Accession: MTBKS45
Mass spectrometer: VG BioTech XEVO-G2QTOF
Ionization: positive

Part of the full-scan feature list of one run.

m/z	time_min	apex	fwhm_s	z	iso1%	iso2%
123.044	1.81	4.0e2	1	-	-	-
247.055	1.82	4.2e2	0	-	-	-
175.118	1.82	3.9e2	1	-	-	-
166.072	1.82	5.1e2	3	-	-	-
147.042	1.82	2.9e2	1	-	-	-
241.150	1.82	4.4e2	1	-	-	-
325.111	1.82	3.6e2	1	-	-	-
328.128	1.82	3.1e2	1	-	-	-
114.056	1.83	3.2e2	2	-	-	-
261.038	1.83	3.5e2	1	-	-	-
261.977	1.83	2.7e2	0	-	-	-
471.113	1.83	5.8e2	1	-	-	-
424.065	1.83	4.9e2	3	-	-	-
308.090	1.83	4.8e2	2	-	-	-
166.075	1.83	3.1e2	1	-	-	-
141.957	1.84	4.0e2	1	-	-	-
256.999	1.84	3.9e2	2	-	-	-
325.115	1.84	3.1e2	1	-	-	-
372.117	1.84	3.0e2	2	-	-	-
340.113	1.84	2.6e2	1	-	-	-
236.064	1.84	2.7e2	1	-	-	-
414.159	1.84	3.4e2	2	-	-	-
158.958	1.85	3.7e2	1	-	-	-
215.113	1.85	3.3e2	2	-	-	-
231.084	1.85	2.8e2	1	-	-	-
130.053	1.85	2.8e2	1	-	-	-
307.077	1.86	2.8e2	2	-	-	-
470.100	1.86	5.9e2	1	-	-	-
101.024	1.86	2.8e2	1	-	-	-
141.960	1.86	4.0e2	3	-	-	-
165.059	1.87	4.7e2	0	-	-	-
307.085	1.87	4.6e2	1	-	-	-
130.970	1.87	3.5e2	1	-	-	-
358.096	1.87	2.7e2	1	-	-	-
138.091	1.87	6.2e2	2	-	-	-
210.064	1.87	5.7e2	1	-	-	-
158.004	1.87	3.3e2	1	-	-	-
138.094	1.88	3.2e2	0	-	-	-
241.160	1.88	2.6e2	1	-	-	-
210.061	1.88	4.4e2	1	-	-	-
